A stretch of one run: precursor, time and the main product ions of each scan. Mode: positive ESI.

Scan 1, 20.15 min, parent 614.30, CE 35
443.21=100.0
361.91=4.3
596.24=4.1
434.06=2.8
223.75=2.7
432.22=2.1
205.31=2.0
365.37=1.7
297.26=1.4
452.44=1.2

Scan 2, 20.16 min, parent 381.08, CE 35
219.09=100.0
200.93=86.2
290.73=66.3
363.11=57.9
289.93=45.0
345.03=18.4
298.35=13.3
335.14=11.2
251.16=8.8
282.16=8.4
210.13=8.0
209.03=7.2
294.81=5.5
308.31=5.2
233.21=4.9
353.34=4.6
267.32=4.5
351.05=4.2

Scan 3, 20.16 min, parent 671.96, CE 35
315.47=100.0
567.28=37.6
611.54=30.1
415.53=28.5
635.93=27.4
463.60=14.6
473.05=13.3
564.86=12.3

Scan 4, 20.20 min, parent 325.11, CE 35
269.16=100.0
289.81=49.0
270.18=32.4
308.08=25.2
268.20=18.7
272.10=15.2
162.86=6.7
253.79=6.2
163.99=5.8
259.93=5.5
307.41=5.1
235.98=3.9
144.73=3.5
242.17=3.3
233.08=3.2
203.99=3.1
259.08=3.1
217.00=2.6

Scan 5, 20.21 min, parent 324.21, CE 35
268.15=100.0
212.06=3.4

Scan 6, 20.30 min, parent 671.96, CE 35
537.56=100.0
463.30=97.9
635.81=85.6
547.39=29.1

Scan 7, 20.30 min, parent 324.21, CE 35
268.16=100.0
212.02=2.9
306.03=1.2
287.99=1.0

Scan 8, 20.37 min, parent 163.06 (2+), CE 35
116.85=100.0
144.94=65.8
134.89=15.2
126.90=14.9
106.94=11.2
96.80=9.2
114.91=8.0
84.91=6.6
98.92=5.1
120.92=3.8
102.80=2.9
88.86=2.4
90.91=1.7

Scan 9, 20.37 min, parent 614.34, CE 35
443.15=100.0
541.65=32.4
567.00=20.8
523.89=20.2
595.76=15.2
276.31=13.7
569.37=13.1
451.52=12.7
482.26=12.4
475.05=11.1
223.01=10.2
407.77=8.6
307.84=4.6
258.12=3.1

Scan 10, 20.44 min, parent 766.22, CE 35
308.13=100.0
668.28=15.8
542.14=11.7
588.47=3.1
309.14=2.8
677.75=2.1
687.65=2.0
517.34=1.8
526.38=1.5
291.32=1.2

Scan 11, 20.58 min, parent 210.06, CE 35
192.83=100.0
174.92=6.4

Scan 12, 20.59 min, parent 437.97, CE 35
393.96=100.0
392.08=2.7
419.27=2.2
420.03=1.6
347.95=1.6

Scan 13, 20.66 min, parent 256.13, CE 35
155.00=100.0
113.96=23.9
96.95=13.0
98.94=11.9
210.02=4.3
212.19=2.8
85.81=1.9
111.01=1.9
125.97=1.6
238.18=1.2
228.07=1.2
186.08=1.0

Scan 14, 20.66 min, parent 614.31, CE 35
567.57=100.0
596.66=69.4
543.97=44.4
539.26=39.8
549.88=39.6
443.39=33.6
433.45=31.6
439.14=26.6
434.23=25.0
456.12=21.1
568.43=19.8
474.50=15.3
431.97=11.3
305.36=7.9
174.85=7.1
452.32=7.1

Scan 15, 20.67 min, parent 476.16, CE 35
278.93=100.0
440.87=51.4
296.50=26.7
260.92=19.9
423.10=18.8
458.25=11.1
297.10=8.1
405.03=7.8
459.16=7.7
387.07=7.3
314.36=3.5
271.18=3.4
325.24=2.9
242.85=2.7
345.10=2.7
374.39=2.6
416.38=2.4
274.62=1.9

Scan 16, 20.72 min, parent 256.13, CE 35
154.95=100.0
113.89=29.0
96.94=13.9
98.91=11.8
210.00=4.5
212.07=4.1
85.87=2.6
111.01=2.0
143.06=1.8
228.05=1.7
125.92=1.6
186.13=1.3

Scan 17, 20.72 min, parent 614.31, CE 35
524.00=100.0
439.28=83.9
482.17=53.7
570.52=49.5
308.36=43.6
434.06=41.9
438.39=34.0
307.48=31.2
333.35=29.1
281.45=22.5
522.22=21.7
524.91=17.7
365.19=17.4
598.71=15.2
567.43=12.9
414.95=12.3
516.10=10.0
398.16=7.8

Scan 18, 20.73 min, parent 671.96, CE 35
491.74=100.0
595.82=93.1
481.42=45.4
514.61=42.7
591.88=29.9
651.86=27.2
543.18=22.5
479.94=22.1
465.19=22.1
653.39=20.7
519.86=19.4
612.74=19.2
513.34=17.3
347.68=5.0
492.86=5.0

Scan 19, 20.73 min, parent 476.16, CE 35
278.90=100.0
440.76=57.4
458.52=38.9
296.80=32.3
423.12=22.4
404.95=15.6
260.89=15.5
386.92=6.8
295.67=5.9
431.89=4.3
400.80=3.3
339.20=2.9
243.02=2.8
294.24=2.7
459.44=2.7
292.34=2.4
376.63=2.3
441.36=2.3

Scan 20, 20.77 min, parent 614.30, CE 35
443.13=100.0
480.30=84.5
596.00=77.2
596.65=61.5
521.91=50.9
298.66=41.2
349.44=27.1
524.19=17.6
540.93=10.0

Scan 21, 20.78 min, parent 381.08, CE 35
362.95=100.0
219.04=84.4
290.53=70.9
200.96=31.1
250.99=28.2
335.04=27.7
337.00=20.2
362.25=11.5
281.97=10.8
321.18=8.7
333.01=7.1
253.94=6.8
299.55=6.3
329.37=6.1
352.02=6.0
308.48=5.9
285.00=5.8
327.35=5.1

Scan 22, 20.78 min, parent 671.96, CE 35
567.34=100.0
491.92=89.9
463.98=48.7
471.14=39.4
619.94=36.8
509.29=33.4
654.21=28.2
538.03=27.0
479.08=26.6
513.61=24.1
225.02=20.1
510.17=16.2
625.84=14.8
397.31=11.8
322.01=11.2
641.98=5.8

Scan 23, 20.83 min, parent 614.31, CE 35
479.79=100.0
362.32=72.5
518.01=66.9
451.93=58.0
491.28=56.1
443.22=35.1
434.15=30.9
253.39=29.6
331.23=27.6
432.32=25.6
355.90=25.0
596.24=24.8
451.10=21.5
505.83=6.4

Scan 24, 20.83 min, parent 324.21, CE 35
268.17=100.0
212.04=3.1

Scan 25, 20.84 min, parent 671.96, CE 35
491.75=100.0
463.27=72.0
523.38=37.6
299.81=36.5
575.38=36.0
477.43=30.8
529.92=30.2
479.13=20.8
476.01=18.4
591.40=16.7
432.09=14.7
537.92=13.8
489.38=12.9
461.98=12.3
355.87=8.5

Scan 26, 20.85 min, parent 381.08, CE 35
290.68=100.0
219.10=99.7
363.08=85.3
201.01=75.5
289.98=49.2
335.12=45.9
248.87=38.1
251.06=31.3
362.45=30.4
218.15=19.8
345.39=13.0
337.21=12.9
289.22=11.4
353.08=10.7
332.11=10.0
174.91=9.6
265.37=9.5
370.99=9.0

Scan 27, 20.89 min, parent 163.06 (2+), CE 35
116.84=100.0
144.92=77.2
134.80=21.4
106.98=17.8
126.92=17.0
114.89=10.1
96.88=8.3
84.90=5.5
88.95=4.9
120.97=3.0
102.71=2.7
98.89=2.3
80.94=1.6
90.87=1.3

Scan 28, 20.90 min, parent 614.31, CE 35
546.98=100.0
596.35=28.9
578.32=27.9
293.08=25.7
392.59=24.7
433.77=22.4
451.03=20.7
584.15=20.3
421.03=19.9
307.44=18.3
356.15=17.3
331.89=16.7
523.64=16.5
567.45=16.2
269.04=15.6
466.27=15.2
374.05=14.6
480.07=13.0

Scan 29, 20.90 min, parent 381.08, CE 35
290.58=100.0
218.96=84.3
363.11=71.7
200.96=55.7
335.17=44.9
248.92=29.0
251.01=24.0
252.22=18.9
299.39=16.8
321.24=15.3
334.53=14.2
278.90=14.0
339.06=13.2
200.36=12.9
247.23=12.5
179.15=10.3
319.02=10.2
336.43=9.6

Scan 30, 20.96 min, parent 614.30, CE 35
551.08=100.0
547.22=64.9
567.90=52.3
510.09=43.0
511.63=39.5
520.98=32.8
560.59=28.0
596.88=25.9
297.05=23.1
243.01=15.2
479.57=14.5
410.20=12.3
475.23=11.8
326.88=8.8
331.69=8.1
433.73=7.4
470.16=5.9

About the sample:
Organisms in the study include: Daucus carota, Capsicum annuum, Malus pumila, Brassica oleracea var. italica
Mass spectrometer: LTQ-FT (Thermo Fisher Scientific)
Sample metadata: tissue: fruit; isolate: KDRI2022_SE62_KP001; organism: Malus pumila
Title: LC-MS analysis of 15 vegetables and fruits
